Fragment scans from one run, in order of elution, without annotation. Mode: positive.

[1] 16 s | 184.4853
[61.011,5.8] / [62.019,47.5] / [62.991,5.4] / [64.015,2.5] / [78.014,17.7] / [79.022,100.0] / [81.017,4.9] / [105.980,5.3] / [114.986,41.3] / [115.984,5.2] / [123.991,95.3] / [124.991,20.8] / [133.997,2.6] / [134.920,13.1] / [137.977,4.2] / [144.988,99.7] / [145.986,23.5] / [146.982,2.7] / [150.951,33.8] / [152.930,7.6] / [152.950,2.7] / [153.959,8.6] / [153.993,7.4] / [154.993,13.0] / [167.954,6.7] / [168.961,63.9] / [169.964,3.4] / [170.958,4.7]

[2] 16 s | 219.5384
[60.045,1.6] / [61.011,20.1] / [62.019,1.4] / [62.929,1.8] / [68.052,1.1] / [79.021,2.6] / [84.960,2.1] / [116.053,1.6] / [134.956,4.2] / [142.122,8.7] / [143.931,1.6] / [150.951,6.2] / [152.967,3.9] / [157.011,4.3] / [158.954,13.6] / [159.006,100.0] / [160.010,5.6] / [168.962,3.0] / [178.946,2.8] / [192.962,15.8] / [193.970,3.2] / [194.098,1.5] / [196.956,3.9] / [200.999,9.0]

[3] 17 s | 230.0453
[61.011,17.0] / [62.019,8.5] / [63.007,4.0] / [69.034,5.8] / [73.029,4.9] / [79.022,100.0] / [81.017,4.0] / [85.029,13.5] / [97.028,6.5] / [98.975,9.4] / [116.986,5.2] / [119.017,4.0] / [150.951,16.0] / [151.951,5.3] / [152.947,9.1] / [168.962,11.4] / [169.963,4.5] / [170.956,7.7] / [170.996,6.8] / [176.989,9.5] / [177.007,4.3] / [179.954,28.3] / [182.033,4.7] / [189.006,5.9] / [194.999,12.5] / [201.006,5.1] / [206.999,5.5] / [219.017,4.5]

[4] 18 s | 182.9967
[61.011,4.6] / [62.019,40.5] / [79.022,87.6] / [80.025,2.0] / [98.984,2.9] / [102.999,5.4] / [104.982,5.1] / [106.976,2.2] / [113.988,36.3] / [115.981,25.9] / [122.993,90.0] / [123.991,4.1] / [124.986,1.9] / [132.924,9.6] / [135.001,4.0] / [136.978,7.9] / [143.990,100.0] / [144.988,3.4] / [145.983,20.3] / [148.955,28.6] / [149.954,4.0] / [150.935,6.9] / [152.995,10.6] / [165.002,1.9] / [165.958,4.5] / [166.966,58.8] / [167.964,3.6] / [168.961,2.8]

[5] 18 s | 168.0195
[61.011,21.0] / [62.019,10.0] / [62.990,60.6] / [64.986,4.6] / [72.937,3.8] / [78.014,100.0] / [79.021,39.0] / [80.009,7.6] / [81.017,2.6] / [89.940,2.5] / [90.948,2.7] / [108.016,35.9] / [114.986,5.6] / [123.991,20.8] / [124.989,3.6] / [129.013,2.1] / [131.007,4.0] / [134.920,5.5] / [134.956,34.8] / [135.957,2.0] / [136.952,2.5] / [138.018,26.9] / [144.988,27.6] / [145.985,7.7] / [150.951,43.8] / [152.931,2.2] / [152.966,27.1] / [153.993,2.3]

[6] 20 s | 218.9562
[61.011,15.4] / [62.930,6.6] / [84.960,3.2] / [140.942,1.2] / [140.996,2.2] / [143.930,4.8] / [143.983,1.3] / [157.011,6.5] / [158.953,76.2] / [159.006,100.0] / [180.984,3.9] / [181.968,1.2] / [195.949,1.4] / [200.999,8.1] / [218.956,15.6]

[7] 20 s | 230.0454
[61.011,22.2] / [62.019,10.6] / [63.007,6.2] / [63.998,2.3] / [72.938,2.3] / [73.029,2.7] / [79.022,100.0] / [85.029,6.5] / [98.975,4.7] / [102.948,2.1] / [104.979,2.2] / [116.985,3.9] / [120.940,2.4] / [128.985,2.4] / [150.951,30.1] / [151.952,5.7] / [152.946,10.4] / [162.952,4.0] / [168.961,20.9] / [169.964,6.5] / [170.957,9.6] / [176.988,2.7] / [179.954,24.1] / [185.963,3.6] / [192.172,2.2] / [194.999,4.6] / [199.942,3.8] / [223.962,4.2]

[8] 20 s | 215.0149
[76.999,1.0] / [86.004,3.0] / [95.009,1.4] / [97.994,2.0] / [107.000,13.7] / [116.005,100.0] / [125.010,19.9] / [137.001,19.5] / [146.007,68.8]

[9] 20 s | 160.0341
[61.011,1.5] / [63.007,1.4] / [63.998,4.0] / [65.002,1.0] / [65.994,4.6] / [79.022,76.9] / [80.021,22.0] / [80.025,65.3] / [81.017,100.0] / [82.021,65.6] / [118.001,1.9] / [123.991,1.4] / [144.988,1.6]

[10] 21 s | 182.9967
[61.011,2.6] / [62.019,35.2] / [79.022,75.9] / [98.984,11.8] / [102.999,7.1] / [104.982,5.9] / [113.988,31.6] / [115.981,21.4] / [122.993,89.2] / [123.991,2.4] / [124.986,2.5] / [127.015,4.5] / [132.924,10.0] / [135.001,4.9] / [136.978,6.8] / [143.990,100.0] / [144.987,2.1] / [145.983,16.7] / [148.955,24.7] / [149.954,2.8] / [150.935,5.4] / [152.995,11.4] / [155.046,1.9] / [165.002,2.2] / [165.958,3.3] / [166.966,55.2] / [167.965,3.3] / [168.961,1.9]

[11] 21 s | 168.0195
[61.011,19.9] / [62.019,9.1] / [62.990,59.3] / [64.986,4.1] / [72.938,4.2] / [78.014,100.0] / [79.021,36.6] / [80.009,7.8] / [81.017,2.9] / [90.948,3.3] / [99.011,2.5] / [108.016,30.7] / [114.986,5.1] / [123.991,19.3] / [124.989,3.4] / [129.012,2.5] / [131.007,4.5] / [134.920,4.7] / [134.956,31.5] / [135.958,2.2] / [136.952,2.3] / [138.018,26.9] / [144.988,22.9] / [145.985,7.5] / [150.951,43.5] / [152.931,2.4] / [152.966,26.8] / [153.993,3.8]

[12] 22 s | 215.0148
[61.011,2.2] / [63.007,1.1] / [79.021,1.1] / [86.004,2.7] / [95.009,1.7] / [97.995,3.1] / [107.000,10.4] / [116.005,100.0] / [120.001,1.0] / [125.010,19.0] / [137.001,23.5] / [146.007,72.9] / [152.947,1.0] / [170.957,1.3]

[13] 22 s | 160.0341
[61.011,1.8] / [63.007,1.5] / [63.998,3.6] / [64.010,1.0] / [65.002,1.1] / [65.994,4.5] / [79.022,77.9] / [80.021,22.3] / [80.025,67.1] / [81.017,100.0] / [82.021,67.3] / [144.988,1.1]

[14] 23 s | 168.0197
[61.011,20.2] / [62.019,8.2] / [62.990,57.2] / [64.986,3.5] / [72.937,3.0] / [78.014,100.0] / [79.021,33.4] / [80.009,8.2] / [81.017,2.8] / [90.948,3.0] / [108.016,34.2] / [114.986,7.0] / [123.991,16.5] / [124.989,3.2] / [129.012,2.6] / [131.007,5.8] / [134.920,3.9] / [134.956,29.4] / [136.952,2.6] / [138.018,27.5] / [144.988,24.1] / [145.985,6.7] / [150.951,40.5] / [152.930,3.0] / [152.948,3.4] / [152.966,24.2] / [153.993,2.5] / [154.962,2.0]

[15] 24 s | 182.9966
[61.011,3.9] / [62.019,40.0] / [79.022,81.0] / [98.984,23.3] / [102.999,8.0] / [104.983,3.8] / [105.037,31.6] / [113.988,27.3] / [115.981,23.9] / [116.005,6.9] / [122.993,95.8] / [123.990,3.1] / [127.015,8.6] / [132.924,10.9] / [135.001,3.8] / [136.978,3.8] / [143.990,100.0] / [144.988,3.4] / [145.982,17.0] / [148.955,27.1] / [150.935,6.3] / [152.995,8.0] / [155.046,3.8] / [165.003,2.9] / [165.958,3.9] / [166.966,51.7] / [167.966,2.8] / [168.961,2.7]

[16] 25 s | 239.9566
[61.011,61.7] / [62.019,75.2] / [79.021,7.2] / [109.014,56.8] / [135.112,5.8] / [162.952,33.1] / [163.959,16.5] / [179.954,100.0] / [180.962,23.1] / [192.961,7.0] / [209.947,11.8] / [239.957,16.2]

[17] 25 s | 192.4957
[61.011,21.4] / [62.019,1.8] / [62.990,2.7] / [63.998,5.7] / [78.014,3.5] / [79.022,100.0] / [80.025,2.2] / [81.017,1.6] / [87.907,1.5] / [105.916,1.2] / [114.091,27.1] / [115.018,2.0] / [115.094,2.3] / [120.940,1.4] / [123.991,2.3] / [136.971,1.8] / [145.977,1.8] / [150.951,20.5] / [153.974,1.9] / [162.981,1.7] / [167.953,1.8] / [168.961,17.1] / [169.963,1.1] / [172.155,1.2] / [178.163,1.2] / [179.935,1.8] / [185.964,4.9] / [186.936,1.6]

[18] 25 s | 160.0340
[61.011,1.3] / [63.007,1.5] / [63.998,3.4] / [65.994,4.0] / [79.022,76.9] / [80.021,21.9] / [80.025,67.0] / [81.017,100.0] / [82.021,67.0]

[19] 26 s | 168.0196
[61.011,19.5] / [62.019,8.4] / [62.990,57.8] / [64.986,4.1] / [71.930,2.2] / [72.937,4.5] / [78.014,100.0] / [79.021,37.6] / [80.009,8.1] / [81.017,2.7] / [90.948,3.8] / [108.016,30.8] / [114.986,5.5] / [123.991,18.3] / [129.012,2.5] / [131.007,4.5] / [134.919,5.2] / [134.956,30.5] / [136.952,2.6] / [138.018,22.7] / [144.988,25.8] / [145.985,8.4] / [150.951,45.0] / [152.931,2.2] / [152.948,3.8] / [152.966,27.4] / [153.993,2.3] / [154.962,2.4]

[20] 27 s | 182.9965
[61.011,4.7] / [62.019,38.1] / [79.022,88.6] / [98.984,21.1] / [102.999,5.9] / [104.983,5.1] / [105.037,22.5] / [108.997,2.6] / [113.988,33.9] / [115.981,21.8] / [122.993,91.2] / [123.991,2.4] / [127.015,6.6] / [131.999,2.7] / [132.924,10.5] / [135.001,4.0] / [136.978,7.8] / [143.990,100.0] / [145.983,20.1] / [148.955,30.3] / [149.954,5.1] / [150.934,4.5] / [152.996,10.4] / [153.014,3.9] / [156.990,1.8] / [165.002,2.3] / [165.958,3.2] / [166.966,58.2]

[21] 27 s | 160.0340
[61.011,1.5] / [63.007,1.5] / [63.998,3.8] / [65.994,4.0] / [79.022,76.2] / [80.021,23.2] / [80.025,66.6] / [81.017,100.0] / [82.021,65.6]

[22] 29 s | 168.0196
[61.011,19.6] / [62.019,8.2] / [62.990,57.9] / [64.986,4.8] / [72.937,4.0] / [78.014,100.0] / [79.021,38.7] / [80.009,7.9] / [81.017,3.1] / [89.940,1.8] / [90.948,3.2] / [108.016,27.4] / [114.986,6.6] / [123.991,17.9] / [124.989,3.4] / [131.007,4.5] / [134.920,5.1] / [134.956,31.3] / [136.951,2.0] / [138.018,24.8] / [144.988,25.5] / [145.985,8.8] / [150.951,44.9] / [151.952,2.7] / [152.931,3.4] / [152.966,26.1] / [153.993,2.5] / [154.962,1.9]

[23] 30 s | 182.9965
[61.011,4.8] / [62.019,46.5] / [79.022,90.9] / [98.984,13.4] / [101.076,2.5] / [102.999,12.7] / [104.983,5.2] / [105.037,15.8] / [113.988,34.6] / [114.914,3.0] / [115.981,25.4] / [116.005,9.9] / [122.993,91.5] / [123.991,3.8] / [127.015,5.7] / [131.999,2.7] / [132.924,14.2] / [135.000,3.8] / [136.978,2.7] / [143.990,100.0] / [144.988,3.0] / [145.983,21.7] / [148.956,35.5] / [149.954,4.7] / [150.935,6.1] / [152.995,10.5] / [155.046,3.5] / [166.966,62.8]

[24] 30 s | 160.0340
[61.011,1.8] / [63.007,1.2] / [63.998,3.4] / [64.010,1.1] / [65.002,1.1] / [65.994,4.7] / [66.997,1.1] / [79.022,76.5] / [80.021,21.0] / [80.025,63.1] / [81.017,100.0] / [82.021,67.5]

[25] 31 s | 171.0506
[65.006,8.8] / [72.045,4.4] / [79.022,12.7] / [83.086,1.1] / [89.071,8.4] / [93.037,100.0]

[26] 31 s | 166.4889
[61.011,21.7] / [62.019,23.2] / [62.990,52.1] / [78.014,100.0] / [79.022,60.2] / [81.017,7.0] / [88.076,6.4] / [89.071,3.4] / [113.988,3.7] / [114.986,9.0] / [115.984,3.0] / [122.993,12.2] / [123.991,15.4] / [124.989,17.3] / [132.924,3.4] / [132.961,16.8] / [134.920,6.3] / [134.956,9.1] / [137.977,3.7] / [143.990,18.4] / [144.987,13.3] / [145.985,13.0] / [148.956,25.2] / [150.951,15.7] / [150.971,18.0] / [152.930,3.1] / [152.966,7.8] / [153.959,3.7]

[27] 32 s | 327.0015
[61.011,7.0] / [61.043,4.9] / [134.956,17.5] / [148.972,16.0] / [150.950,34.7] / [152.967,18.6] / [160.972,6.3] / [168.961,14.2] / [201.835,6.4] / [204.997,100.0] / [223.008,10.5] / [236.987,8.6] / [248.987,56.6] / [266.998,27.2] / [309.861,6.3]

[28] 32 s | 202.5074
[55.018,9.7] / [61.011,11.8] / [62.019,13.1] / [63.998,4.3] / [72.050,2.5] / [79.022,100.0] / [95.115,2.4] / [114.986,9.2] / [123.991,34.8] / [134.920,5.0] / [134.956,2.8] / [141.002,6.2] / [142.999,4.6] / [144.988,45.2] / [150.951,23.8] / [152.931,3.8] / [152.966,5.9] / [153.992,4.4] / [167.953,8.6] / [168.962,33.4] / [181.952,3.3] / [185.965,13.7] / [199.962,6.7]

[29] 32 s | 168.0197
[61.011,19.2] / [62.019,8.0] / [62.990,58.2] / [64.986,4.1] / [72.938,4.5] / [78.014,100.0] / [79.022,35.8] / [80.010,7.8] / [81.017,2.8] / [89.940,2.1] / [90.948,3.0] / [108.016,25.3] / [114.986,6.9] / [123.991,18.1] / [124.989,2.9] / [131.007,3.7] / [134.920,4.4] / [134.956,31.2] / [136.952,3.1] / [138.018,20.6] / [144.988,27.4] / [145.985,7.2] / [150.951,42.0] / [151.952,2.6] / [152.931,2.6] / [152.948,3.5] / [152.966,27.1] / [153.993,2.8]

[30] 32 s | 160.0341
[61.011,1.2] / [63.007,1.2] / [63.998,3.5] / [65.002,1.0] / [65.994,4.2] / [79.022,74.5] / [80.021,21.6] / [80.025,64.7] / [81.017,100.0] / [82.021,67.2]

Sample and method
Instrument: LTQ Orbitrap
Preparation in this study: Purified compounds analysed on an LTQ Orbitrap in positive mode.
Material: purified plant natural compounds
Run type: standard
Method: LTQ Orbitrap, positive mode
Title: MSMS-Chooser-[PF077-STDS-01]
Repository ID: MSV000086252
